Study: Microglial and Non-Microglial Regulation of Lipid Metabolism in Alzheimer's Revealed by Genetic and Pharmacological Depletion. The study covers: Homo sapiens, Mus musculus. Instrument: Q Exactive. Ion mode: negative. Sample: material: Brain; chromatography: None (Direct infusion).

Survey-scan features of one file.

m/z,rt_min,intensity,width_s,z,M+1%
838.555,1.03,3.0e5,9,1,47
845.561,1.03,2.9e5,5,-,-
806.586,1.03,2.5e5,9,-,-
751.543,1.03,2.5e5,7,-,-
886.840,1.03,2.2e5,5,-,-
842.543,1.03,1.9e5,7,-,-
744.431,1.03,1.8e5,5,-,-
780.513,1.03,1.7e5,7,-,-
736.501,1.03,1.7e5,5,-,-
691.085,1.03,1.6e5,7,-,-
824.494,1.03,1.5e5,6,-,-
762.517,1.03,1.4e5,7,1,35
826.487,1.03,1.4e5,5,-,-
784.500,1.03,1.4e5,7,-,-
837.637,1.03,1.4e5,7,-,-
792.968,1.03,1.4e5,5,-,-
701.528,1.03,1.3e5,9,-,-
822.537,1.03,1.3e5,6,-,-
766.392,1.03,1.2e5,8,-,-
693.082,1.03,1.2e5,5,-,-
758.485,1.03,1.2e5,11,-,-
830.542,1.03,1.2e5,8,1,43
809.503,1.03,1.1e5,9,-,-
627.376,1.03,1.1e5,9,-,-
774.480,1.03,1.1e5,6,-,-
776.955,1.03,8.5e4,7,-,-
920.921,1.04,5.8e5,7,1,17
820.558,1.04,3.3e5,7,1,61
952.831,1.04,2.8e5,7,-,-
820.928,1.04,2.8e5,5,-,-
868.558,1.04,2.6e5,9,1,54
798.480,1.04,2.6e5,5,1,51
904.613,1.04,2.6e5,7,-,-
754.937,1.04,2.4e5,7,-,-
792.542,1.04,2.2e5,7,-,-
892.482,1.04,2.0e5,7,-,-
764.533,1.04,1.9e5,5,-,-
766.512,1.04,1.9e5,5,-,-
589.494,1.04,1.9e5,7,-,-
970.916,1.04,1.9e5,5,-,-
